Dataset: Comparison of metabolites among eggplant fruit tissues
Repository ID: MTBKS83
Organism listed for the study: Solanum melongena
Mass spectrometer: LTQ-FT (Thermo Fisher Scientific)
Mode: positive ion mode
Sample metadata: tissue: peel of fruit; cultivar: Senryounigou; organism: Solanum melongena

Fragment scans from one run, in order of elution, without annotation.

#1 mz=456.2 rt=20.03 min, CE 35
strong (>30%): 300.1 318.2
medium (5-30%): 174.1 156.1 438.0 282.2
weak (<5%): 301.1

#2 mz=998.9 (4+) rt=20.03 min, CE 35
strong (>30%): 965.9 1177.6 1293.9 977.0 982.9 970.7 1258.7 973.9 964.8 956.0

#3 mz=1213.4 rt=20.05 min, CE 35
strong (>30%): 1151.2 1152.3 1169.2
medium (5-30%): 1170.2
weak (<5%): 697.1 989.2 698.2

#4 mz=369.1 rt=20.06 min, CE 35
strong (>30%): 177.1
medium (5-30%): 145.0
weak (<5%): 178.1

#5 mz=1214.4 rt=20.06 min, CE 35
strong (>30%): 1151.2 1152.3 1169.2
medium (5-30%): 1170.2 1153.3 1171.3
weak (<5%): 697.3 989.2 698.3

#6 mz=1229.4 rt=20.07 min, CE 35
strong (>30%): 1153.3 1154.2
medium (5-30%): 1195.1 1152.6 1185.2 1197.2 1196.3 1151.2 1198.3
weak (<5%): 1186.2

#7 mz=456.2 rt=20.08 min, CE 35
strong (>30%): 300.2 318.2
medium (5-30%): 174.3 438.1 156.0 282.2 301.1

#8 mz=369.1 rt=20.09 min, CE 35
strong (>30%): 177.1
weak (<5%): 145.0

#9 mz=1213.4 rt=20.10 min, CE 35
strong (>30%): 1151.2 1152.3 1169.2
medium (5-30%): 1170.3 697.3
weak (<5%): 989.5

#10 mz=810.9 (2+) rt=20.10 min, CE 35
strong (>30%): 736.7 679.9 680.5
medium (5-30%): 737.6 1164.5 666.2 722.7 788.2 1165.6 1221.7

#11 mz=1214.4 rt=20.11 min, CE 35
strong (>30%): 1151.2 1152.3 1169.2
medium (5-30%): 1170.3 1153.3 1171.4
weak (<5%): 697.2 989.3 1180.2 698.4

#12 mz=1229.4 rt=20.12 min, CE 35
strong (>30%): 1153.3 1154.3 1195.3
medium (5-30%): 1196.2 1197.2 1152.5 1184.9 1186.0 1151.2 1198.3

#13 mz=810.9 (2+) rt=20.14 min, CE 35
strong (>30%): 736.6 680.1
medium (5-30%): 737.6 1164.6 681.1 665.8 722.7 1165.6 788.6 787.9

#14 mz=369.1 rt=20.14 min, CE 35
strong (>30%): 177.1
weak (<5%): 145.0 178.1

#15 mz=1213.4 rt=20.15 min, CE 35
strong (>30%): 1151.2 1152.3 1169.2
medium (5-30%): 1170.2 1179.3
weak (<5%): 1181.6 759.1 989.2 1195.0 697.2

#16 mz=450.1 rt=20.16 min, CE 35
strong (>30%): 268.2 250.1
medium (5-30%): 432.2 269.1
weak (<5%): 433.2 251.2

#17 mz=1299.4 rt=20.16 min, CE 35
strong (>30%): 683.1 684.1 685.1 1137.0
medium (5-30%): 845.0 1138.1 847.0 1139.1 655.2 686.3

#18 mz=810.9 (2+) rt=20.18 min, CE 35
strong (>30%): 736.6 680.1
medium (5-30%): 1164.6 722.7 788.2 737.6 1165.6 665.9 681.1 1221.5

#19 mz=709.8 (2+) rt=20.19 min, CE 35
strong (>30%): 614.9 695.7
medium (5-30%): 387.9 628.9 696.4 615.7 687.9 468.6 606.9 802.3

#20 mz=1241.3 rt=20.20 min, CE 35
strong (>30%): 625.2 1079.2 787.1
medium (5-30%): 626.3 1080.2 788.1 1078.6 579.1 607.2
weak (<5%): 387.3

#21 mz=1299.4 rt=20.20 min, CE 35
strong (>30%): 683.1
medium (5-30%): 845.0 1137.1 684.1 655.2 1138.2 431.2 387.3
weak (<5%): 846.2 665.2

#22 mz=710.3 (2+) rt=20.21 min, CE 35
strong (>30%): 614.7 695.7 615.4 696.4 387.9
medium (5-30%): 628.5 629.3 468.9 688.0 606.9

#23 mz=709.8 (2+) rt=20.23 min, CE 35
strong (>30%): 614.9 695.9
medium (5-30%): 387.9 628.8 615.8 687.9 468.8 606.8 964.2
weak (<5%): 401.9

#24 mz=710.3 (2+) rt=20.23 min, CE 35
strong (>30%): 614.9 695.9
medium (5-30%): 628.8 388.0 615.9 695.1 687.7 696.8 688.4 468.7

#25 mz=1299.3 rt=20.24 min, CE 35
strong (>30%): 683.1
medium (5-30%): 1137.1 684.1 845.0 655.2 1138.3 431.2
weak (<5%): 463.2 846.1 665.1

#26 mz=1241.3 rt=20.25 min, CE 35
strong (>30%): 625.2 1079.2 787.1
medium (5-30%): 626.2 1080.2 579.2 788.3
weak (<5%): 415.2 387.2 607.2

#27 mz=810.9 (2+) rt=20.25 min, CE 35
strong (>30%): 737.1 680.1 736.4 788.2
medium (5-30%): 722.7 1164.5 680.9 666.1 1165.5 1065.5

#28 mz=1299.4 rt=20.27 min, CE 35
strong (>30%): 683.1
medium (5-30%): 1137.0 845.0 684.2 655.2 1138.1 431.2
weak (<5%): 387.1 846.1 665.2

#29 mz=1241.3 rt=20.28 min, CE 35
strong (>30%): 625.2 1079.1 787.1
medium (5-30%): 626.2 1080.1 788.1 579.2
weak (<5%): 769.1 580.2 415.2

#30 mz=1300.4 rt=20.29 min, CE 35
strong (>30%): 683.2
medium (5-30%): 684.1 1137.1 845.1 1138.1 655.2 431.1 846.1
weak (<5%): 685.3 387.1

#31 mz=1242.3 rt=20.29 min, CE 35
strong (>30%): 625.1 1079.1
medium (5-30%): 787.1 626.2 1080.2 788.2 579.1 1081.2 627.3 786.5

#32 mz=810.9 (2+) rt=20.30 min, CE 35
strong (>30%): 736.7 680.1
medium (5-30%): 1164.6 666.2 722.6 1165.6 737.5 681.0 788.0 1221.7

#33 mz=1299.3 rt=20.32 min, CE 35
strong (>30%): 683.1 1137.0
medium (5-30%): 845.1 684.1 655.2 1138.1 431.1
weak (<5%): 387.2 846.1 637.2

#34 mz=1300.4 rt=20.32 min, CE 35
strong (>30%): 683.1
medium (5-30%): 1137.1 684.2 845.1 1138.1 655.2 846.1
weak (<5%): 431.2 637.2 656.2

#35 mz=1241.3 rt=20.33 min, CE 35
strong (>30%): 625.1 1079.1
medium (5-30%): 787.2 626.2 1080.3 786.6 788.2 579.1
weak (<5%): 415.1 387.0

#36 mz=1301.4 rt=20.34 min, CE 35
strong (>30%): 683.2 684.1
medium (5-30%): 1137.1 845.1 1138.1 655.2 685.1 1139.1
weak (<5%): 656.2 431.1

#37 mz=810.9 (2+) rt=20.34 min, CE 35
strong (>30%): 680.1 737.1 736.4 788.1 1164.6
medium (5-30%): 722.6 666.0 1165.6 1221.6 1065.6

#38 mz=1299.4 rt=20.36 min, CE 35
strong (>30%): 683.2
medium (5-30%): 1137.1 684.2 845.1 655.2 1138.1 431.1
weak (<5%): 387.2 637.2 609.3

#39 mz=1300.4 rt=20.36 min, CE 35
strong (>30%): 683.2 1137.1
medium (5-30%): 684.2 845.1 1138.1 655.2 431.2 846.1
weak (<5%): 685.3 656.2

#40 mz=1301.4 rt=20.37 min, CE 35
strong (>30%): 683.2 684.2 1137.1
medium (5-30%): 845.1 1138.1 655.2 431.1 685.2
weak (<5%): 846.1 656.2

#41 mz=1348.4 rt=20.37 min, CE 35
strong (>30%): 1299.0
medium (5-30%): 1137.1 683.2
weak (<5%): 845.0

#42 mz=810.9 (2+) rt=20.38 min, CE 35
strong (>30%): 736.7 679.9 680.6
medium (5-30%): 1164.6 666.2 722.7 737.6 788.1 1221.7 1165.7

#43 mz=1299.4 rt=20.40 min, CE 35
strong (>30%): 683.2
medium (5-30%): 1137.1 684.1 845.0 655.2 1138.1 431.2
weak (<5%): 846.0 637.2 387.2

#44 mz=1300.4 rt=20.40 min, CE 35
strong (>30%): 683.2
medium (5-30%): 1137.1 684.1 845.0 1138.1 655.1 846.1
weak (<5%): 431.1 685.1 656.2

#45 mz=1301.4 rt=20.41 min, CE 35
strong (>30%): 683.1 684.2 1137.1
medium (5-30%): 845.0 1138.1 655.2 685.2 846.0
weak (<5%): 431.1 1139.1

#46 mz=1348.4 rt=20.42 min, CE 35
strong (>30%): 1299.0
medium (5-30%): 1137.0 683.2 845.1 1300.0
weak (<5%): 1309.0 1316.4

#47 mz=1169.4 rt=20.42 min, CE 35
strong (>30%): 1137.2
medium (5-30%): 1138.3 1072.5 1071.7
weak (<5%): 926.1 941.0 1145.6

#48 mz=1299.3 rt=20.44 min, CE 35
strong (>30%): 683.1
medium (5-30%): 1137.1 684.2 845.1 655.3 1138.2 431.2
weak (<5%): 637.2 846.2 387.3

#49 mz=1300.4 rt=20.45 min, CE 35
strong (>30%): 683.1 1137.1
medium (5-30%): 684.2 845.0 1138.1 655.3 846.1
weak (<5%): 1139.0 637.2 685.2

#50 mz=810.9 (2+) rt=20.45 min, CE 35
strong (>30%): 680.1 737.1 736.4 1164.6
medium (5-30%): 666.1 722.6 788.2 1165.6 681.1 1065.6

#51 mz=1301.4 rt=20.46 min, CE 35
strong (>30%): 683.2
medium (5-30%): 1137.0 684.3 845.1 1138.1 655.1 685.1 431.3
weak (<5%): 846.0 1139.0

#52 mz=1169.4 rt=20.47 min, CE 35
strong (>30%): 1137.2 1138.4
medium (5-30%): 1072.0 1072.6 926.3 1146.4 924.7 845.2 925.6 1071.0

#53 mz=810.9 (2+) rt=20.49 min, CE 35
strong (>30%): 736.4 680.1 737.2 1164.6
medium (5-30%): 666.1 788.2 1165.6 681.1 1221.7 1065.6

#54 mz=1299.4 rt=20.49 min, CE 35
strong (>30%): 683.1
medium (5-30%): 1137.1 684.2 655.3 1138.1 845.0 1271.2
weak (<5%): 656.2 1109.1 637.4

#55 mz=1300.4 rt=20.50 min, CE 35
strong (>30%): 683.2 1137.1
medium (5-30%): 684.2 1138.0 845.0 655.1 1271.1 685.2 431.2 1109.0

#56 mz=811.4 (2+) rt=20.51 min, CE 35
strong (>30%): 736.6 679.8 680.6
medium (5-30%): 737.6 1164.6 788.2 723.1 1165.6 1221.7 722.4

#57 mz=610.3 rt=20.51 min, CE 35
strong (>30%): 448.3 397.3
medium (5-30%): 398.3 449.3 577.4 195.1 436.1 365.3 236.2 368.2

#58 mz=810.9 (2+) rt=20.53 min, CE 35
strong (>30%): 680.1 737.1 736.4 666.1
medium (5-30%): 1164.6 788.2 681.0 1165.6 1221.6 1065.6

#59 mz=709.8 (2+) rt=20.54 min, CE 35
strong (>30%): 695.8 614.6 615.4
medium (5-30%): 629.1 694.9 387.8 688.0 468.8 696.8 606.7

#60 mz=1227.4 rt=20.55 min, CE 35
strong (>30%): 1151.2 1152.3 1183.1
medium (5-30%): 1184.2 1195.1
weak (<5%): 697.3 989.2 1196.3

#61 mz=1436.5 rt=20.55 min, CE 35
strong (>30%): 1374.3 1375.3
medium (5-30%): 1392.5 1393.4 1372.4 1391.9
weak (<5%): 920.3 1212.3 1390.5

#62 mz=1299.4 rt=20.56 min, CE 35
strong (>30%): 683.2
medium (5-30%): 1137.0 845.0 684.2 1138.2 655.2 1109.2 1271.4 817.1 431.3

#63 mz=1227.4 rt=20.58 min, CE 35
strong (>30%): 1151.2 1152.3 1183.1
medium (5-30%): 1184.2
weak (<5%): 1195.2 989.2 697.2 1196.1

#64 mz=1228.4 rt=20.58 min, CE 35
strong (>30%): 1151.3 1152.2 1183.2
medium (5-30%): 1184.2 1153.2 1195.1 1185.3
weak (<5%): 697.2 1196.1

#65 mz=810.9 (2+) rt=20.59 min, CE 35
strong (>30%): 737.1 680.1 736.4
medium (5-30%): 1164.6 666.1 788.2 681.1 1221.6 1165.6 723.2

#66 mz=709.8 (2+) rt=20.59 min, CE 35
strong (>30%): 695.8 614.9 694.8
medium (5-30%): 613.9 387.8 615.8 607.1 629.2 687.7 628.6

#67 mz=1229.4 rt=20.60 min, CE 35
strong (>30%): 1151.3 1152.3 1183.2
medium (5-30%): 1184.2 1153.3 1185.2 1195.1
weak (<5%): 1154.2 1196.1 697.2

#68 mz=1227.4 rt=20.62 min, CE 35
strong (>30%): 1151.2 1152.3 1183.2
medium (5-30%): 1184.3 1195.2
weak (<5%): 697.2 1196.2

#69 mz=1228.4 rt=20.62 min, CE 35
strong (>30%): 1151.2 1152.2 1183.2
medium (5-30%): 1184.2 1153.2 1195.2 1185.3
weak (<5%): 697.2 1196.1

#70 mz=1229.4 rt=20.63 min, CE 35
strong (>30%): 1151.3 1152.3 1183.2
medium (5-30%): 1184.2 1153.3 1195.1 1185.1 1154.2
weak (<5%): 1196.2 697.2

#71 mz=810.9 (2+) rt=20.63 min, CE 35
strong (>30%): 737.1 680.0 736.4 666.1 722.6 1164.6
medium (5-30%): 681.0 1165.6 1065.6 1221.6

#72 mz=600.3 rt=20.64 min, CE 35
strong (>30%): 503.3
medium (5-30%): 504.4

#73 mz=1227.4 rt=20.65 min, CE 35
strong (>30%): 1151.3 1152.3 1183.2
medium (5-30%): 1184.2 1195.2
weak (<5%): 697.2 1196.3 989.2

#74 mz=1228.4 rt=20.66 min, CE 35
strong (>30%): 1151.3 1152.3 1183.2
medium (5-30%): 1184.2 1153.2 1195.1 1185.3
weak (<5%): 1196.3 697.2

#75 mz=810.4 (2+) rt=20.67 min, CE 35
strong (>30%): 737.1 736.4 680.5 679.8 1164.6
medium (5-30%): 788.1 722.6 1165.6 1221.6 793.7

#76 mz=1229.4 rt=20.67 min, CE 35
strong (>30%): 1151.3 1152.2 1183.2
medium (5-30%): 1184.2 1153.3 1195.1 1185.2
weak (<5%): 1196.1 1154.3 1182.5

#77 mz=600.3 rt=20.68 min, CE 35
strong (>30%): 503.3
medium (5-30%): 504.4

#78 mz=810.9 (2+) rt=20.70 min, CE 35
strong (>30%): 736.6 680.1
medium (5-30%): 737.6 788.1 1164.7 666.0 722.6 681.0 1165.7 1221.6

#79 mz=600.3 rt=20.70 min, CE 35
strong (>30%): 503.3
medium (5-30%): 504.3

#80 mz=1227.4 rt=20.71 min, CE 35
strong (>30%): 1151.3 1152.3 1183.2
medium (5-30%): 1184.2 1195.2
weak (<5%): 1196.2 697.2 1122.4 1194.2

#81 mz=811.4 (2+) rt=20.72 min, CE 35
strong (>30%): 736.7 680.6
medium (5-30%): 679.9 737.6 1164.6 666.2 788.2 722.7 1165.5 793.3

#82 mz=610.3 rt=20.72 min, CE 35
strong (>30%): 448.3 397.3
medium (5-30%): 449.3 577.3 398.3 195.2 436.2 365.4 368.3 236.1

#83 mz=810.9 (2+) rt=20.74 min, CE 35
strong (>30%): 736.6 680.1
medium (5-30%): 1164.6 737.7 666.1 787.9 723.1 1165.6 788.7 793.6

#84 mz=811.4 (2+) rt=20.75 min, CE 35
strong (>30%): 737.1 680.1 736.4 666.2
medium (5-30%): 1164.5 788.1 722.7 681.1 1165.5 1221.6

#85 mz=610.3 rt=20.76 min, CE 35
strong (>30%): 448.3 397.2
medium (5-30%): 449.3 398.3 577.3 195.2 436.2 365.2 236.2 578.3

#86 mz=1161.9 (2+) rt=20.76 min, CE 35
strong (>30%): 1131.0
medium (5-30%): 1139.3 1050.5 1131.8 1138.6 904.1 1071.7
weak (<5%): 1049.6 926.2 981.9

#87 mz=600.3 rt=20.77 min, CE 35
strong (>30%): 503.3
medium (5-30%): 504.3
weak (<5%): 582.6

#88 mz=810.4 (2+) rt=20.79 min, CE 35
strong (>30%): 736.6 680.1
medium (5-30%): 1164.6 737.5 722.6 666.2 681.1 788.0 1165.5 1065.5

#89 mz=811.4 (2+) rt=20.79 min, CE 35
strong (>30%): 736.7 680.1
medium (5-30%): 737.6 788.0 666.1 722.7 793.4 1164.6 1165.5 680.9

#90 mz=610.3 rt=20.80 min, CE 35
strong (>30%): 448.3 397.2
medium (5-30%): 449.3 577.3 398.4 195.1 436.2 365.2 368.4 236.2

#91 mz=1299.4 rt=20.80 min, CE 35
strong (>30%): 683.1 1137.1
medium (5-30%): 684.2 655.3 845.0 1138.1 1271.2
weak (<5%): 463.2 431.2 387.5

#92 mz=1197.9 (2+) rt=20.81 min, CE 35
strong (>30%): 1159.9 1167.9 1100.9 1160.7 1168.7
medium (5-30%): 1078.6 1087.4 1079.4 1165.3 1116.3

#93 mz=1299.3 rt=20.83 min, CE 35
strong (>30%): 683.2
medium (5-30%): 1137.0 684.3 845.1 655.2 1138.1 1271.2
weak (<5%): 387.1 817.0 656.3

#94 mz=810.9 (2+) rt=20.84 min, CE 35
strong (>30%): 736.6 680.1
medium (5-30%): 1164.5 737.6 722.6 681.1 1165.6 788.0 665.9 666.6

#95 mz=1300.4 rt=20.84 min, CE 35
strong (>30%): 683.1 1137.0
medium (5-30%): 684.2 845.1 655.2 1138.1 1271.2 1272.1
weak (<5%): 685.3 846.1

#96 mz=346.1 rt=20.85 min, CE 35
strong (>30%): 328.1

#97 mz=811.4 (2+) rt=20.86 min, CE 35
strong (>30%): 736.6 679.8 680.6
medium (5-30%): 1164.5 737.6 788.2 666.1 1165.6 723.2 793.6

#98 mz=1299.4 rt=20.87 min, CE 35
strong (>30%): 683.1 1137.0
medium (5-30%): 684.2 655.2 845.1 1271.2 1138.2 431.2 817.2
weak (<5%): 1272.3

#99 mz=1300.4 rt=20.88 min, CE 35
strong (>30%): 683.1 1137.1
medium (5-30%): 684.2 845.0 655.2 1138.1 1271.1 1272.2
weak (<5%): 817.2 846.1

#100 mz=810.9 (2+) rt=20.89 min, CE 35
strong (>30%): 736.6 680.1
medium (5-30%): 737.6 1164.6 666.1 722.7 1165.6 681.0 787.7 788.5

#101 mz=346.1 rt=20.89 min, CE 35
strong (>30%): 328.2

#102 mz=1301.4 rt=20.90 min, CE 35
strong (>30%): 683.2 1137.1 684.2
medium (5-30%): 845.0 1138.0 655.2 1271.2 1272.2 685.1 1139.0

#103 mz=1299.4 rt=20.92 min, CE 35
strong (>30%): 683.2 1137.0
medium (5-30%): 1271.2 655.2 845.1 684.2 1138.0 817.2 1109.2 431.2

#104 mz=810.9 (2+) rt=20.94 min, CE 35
strong (>30%): 680.1 736.4 737.1 722.7 1164.6
medium (5-30%): 788.1 681.1 1165.6 1221.6 665.9

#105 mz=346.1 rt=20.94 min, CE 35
strong (>30%): 328.1

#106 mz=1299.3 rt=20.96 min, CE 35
strong (>30%): 683.1 1137.0
medium (5-30%): 1271.1 655.2 845.0 684.1 817.2 1272.2 1138.1 431.2

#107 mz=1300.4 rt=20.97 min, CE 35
strong (>30%): 683.2 1137.0
medium (5-30%): 1271.2 684.2 655.1 844.9 1138.1 1272.2 817.2 1109.2

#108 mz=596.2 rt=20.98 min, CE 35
strong (>30%): 287.1
medium (5-30%): 449.0 288.2
weak (<5%): 450.1

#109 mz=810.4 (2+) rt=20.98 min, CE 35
strong (>30%): 736.6 680.1
medium (5-30%): 666.3 1164.6 722.7 788.1 737.5 681.1 1165.6 1221.5

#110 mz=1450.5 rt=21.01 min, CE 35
strong (>30%): 1374.3 1406.3 1375.4
medium (5-30%): 1407.4
weak (<5%): 1212.3

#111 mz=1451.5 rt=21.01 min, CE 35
strong (>30%): 1374.3 1375.3 1406.4 1407.4
medium (5-30%): 1376.4 1405.8 1408.4
weak (<5%): 920.4

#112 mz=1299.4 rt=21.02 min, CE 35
strong (>30%): 683.2 1271.2 1137.0 655.1 817.1
medium (5-30%): 1272.2 1109.1 684.1 845.1 1255.2

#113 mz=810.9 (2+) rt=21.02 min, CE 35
strong (>30%): 736.6 680.6 679.9
medium (5-30%): 737.7 722.7 1164.5 665.9 666.6 1165.5 788.6

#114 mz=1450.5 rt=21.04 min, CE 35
strong (>30%): 1374.4 1406.3 1375.4 1407.4
medium (5-30%): 1373.8 1372.3 1404.4
weak (<5%): 1418.3 1212.3 920.2

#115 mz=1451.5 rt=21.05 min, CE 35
strong (>30%): 1374.4 1375.4 1406.3 1373.8 1407.4
medium (5-30%): 1376.5 1408.3 1405.2
weak (<5%): 920.4 1141.3

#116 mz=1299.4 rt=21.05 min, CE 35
strong (>30%): 683.1 1271.1 655.2 1137.1 1272.2 817.1 1109.1
medium (5-30%): 1255.2 845.2 684.3

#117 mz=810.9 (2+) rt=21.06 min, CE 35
strong (>30%): 736.4 737.2 680.1 1164.6
medium (5-30%): 722.7 788.2 1165.6 680.9 666.6 1221.6

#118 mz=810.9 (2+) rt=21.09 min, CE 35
strong (>30%): 736.6 680.1
medium (5-30%): 737.6 1164.6 666.1 722.6 788.2 681.1 1165.6 1065.5
